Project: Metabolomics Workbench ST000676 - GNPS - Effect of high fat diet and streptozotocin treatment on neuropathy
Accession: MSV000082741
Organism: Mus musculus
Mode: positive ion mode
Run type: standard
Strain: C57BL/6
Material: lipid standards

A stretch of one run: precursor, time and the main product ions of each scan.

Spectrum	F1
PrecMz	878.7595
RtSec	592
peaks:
281.052:1580
282.049:506
297.075:845
341.025:1461
355.073:2556
356.070:569
371.105:4102
372.116:1564
429.092:1132
430.079:626
445.122:1193
519.145:687
577.136:724
878.757:10000

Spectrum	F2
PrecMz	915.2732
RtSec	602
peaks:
223.067:452
266.999:825
281.052:1735
297.080:261
341.018:1305
355.069:5278
371.103:5151
429.085:2300
445.118:2236
503.107:566
519.139:460
854.927:590
915.275:10000

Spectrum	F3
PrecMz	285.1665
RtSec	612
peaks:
106.961:104
128.951:228
154.026:374
155.028:500
165.003:516
173.038:132
181.017:3037
201.128:427
226.995:2949
285.168:10000

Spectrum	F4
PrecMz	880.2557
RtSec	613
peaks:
575.785:208
575.818:544
576.804:1376
577.796:560
577.817:737
578.823:1218
579.827:834
580.796:257
607.853:756
608.865:723
609.863:658
610.875:741
611.896:396
880.261:10000

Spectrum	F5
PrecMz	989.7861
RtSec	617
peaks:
221.086:640
267.003:1249
341.023:1368
355.073:2793
371.098:1980
371.115:782
372.100:1107
429.079:842
430.085:694
445.112:958
907.283:1943
908.497:1224
929.744:1093
989.792:10000

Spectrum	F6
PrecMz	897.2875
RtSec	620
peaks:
592.832:1527
593.840:1281
594.853:2935
595.845:620
595.859:290
596.860:1014
597.874:829
608.860:418
609.854:335
609.882:732
610.857:251
611.885:671
831.647:391
897.290:10000

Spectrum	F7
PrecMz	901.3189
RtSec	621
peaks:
595.844:95
595.866:98
596.860:2947
597.869:1411
598.846:70
611.878:145
612.889:1576
613.899:1049
901.322:10000

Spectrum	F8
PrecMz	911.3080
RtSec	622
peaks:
606.847:1189
607.851:1531
608.859:1293
609.866:1046
610.875:987
611.877:795
612.891:386
613.889:66
908.390:98
911.310:10000

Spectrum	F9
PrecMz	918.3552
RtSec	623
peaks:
611.912:517
612.885:3311
613.890:9653
614.899:3279
615.521:353
615.894:547
915.419:458
918.352:10000

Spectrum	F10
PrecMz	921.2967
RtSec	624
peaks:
611.881:53
612.886:64
613.893:339
614.897:1077
615.899:1721
616.902:1521
617.905:54
632.856:74
633.864:68
918.361:105
921.307:10000

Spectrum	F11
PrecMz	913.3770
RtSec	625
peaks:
607.854:893
608.861:8723
609.867:10000
610.874:8511
611.880:5896
612.885:3630
613.889:1676
614.893:256

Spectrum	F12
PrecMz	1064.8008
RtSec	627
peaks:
281.050:795
281.068:596
341.017:657
355.058:734
355.071:1245
357.066:384
371.099:2185
372.097:588
429.094:737
445.113:964
504.104:456
794.453:429
922.288:1543
1064.809:10000

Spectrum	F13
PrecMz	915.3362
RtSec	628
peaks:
609.867:346
610.874:3191
611.880:3438
612.886:2186
613.892:818
614.896:113
912.404:74
915.334:10000

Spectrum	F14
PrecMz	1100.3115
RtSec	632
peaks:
281.051:609
297.078:95
341.016:306
355.068:1681
371.103:2037
429.090:1307
445.120:1332
503.097:248
519.132:180
519.155:126
923.332:144
924.308:192
1056.289:154
1100.312:10000

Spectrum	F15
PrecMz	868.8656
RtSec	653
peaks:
579.536:4099
580.539:9766
581.542:10000

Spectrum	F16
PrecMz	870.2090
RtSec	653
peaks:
579.539:1099
580.541:5730
581.543:10000
582.547:7880

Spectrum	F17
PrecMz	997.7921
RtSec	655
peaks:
315.227:1326
389.270:339
641.509:10000
871.748:456
871.782:253
872.785:304
893.784:308

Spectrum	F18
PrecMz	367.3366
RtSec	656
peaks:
88.113:10000
89.116:3374
322.309:252
367.335:1901

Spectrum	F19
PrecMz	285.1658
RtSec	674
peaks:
138.973:241
155.033:1144
165.001:262
173.036:376
173.047:269
181.009:742
181.022:550
201.131:232
224.980:367
226.996:2954
229.101:433
229.116:618
267.191:467
285.166:10000

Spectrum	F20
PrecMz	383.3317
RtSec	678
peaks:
301.140:10000
301.212:242
383.332:8872

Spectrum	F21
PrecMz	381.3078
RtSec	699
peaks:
60.083:307
102.128:10000
103.131:4106
280.158:218
320.944:203

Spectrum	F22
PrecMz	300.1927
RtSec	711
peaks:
88.114:1035
102.130:597
130.937:585
133.087:862
180.978:635
187.000:861
197.953:886
239.996:2561
258.957:570
265.216:897
265.251:897
283.181:10000
283.232:994
283.263:1788

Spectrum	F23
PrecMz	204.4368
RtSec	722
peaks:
62.931:442
85.946:555
95.085:448
103.956:1604
123.081:1853
127.956:5151
141.092:463
149.024:1036
151.075:753
169.084:3186
169.966:10000
186.993:5366
187.095:1790
187.974:439

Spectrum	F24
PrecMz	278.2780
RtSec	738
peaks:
98.975:1407
104.993:203
149.023:10000
158.012:3989
205.086:5132
218.033:287
218.069:501
236.186:211
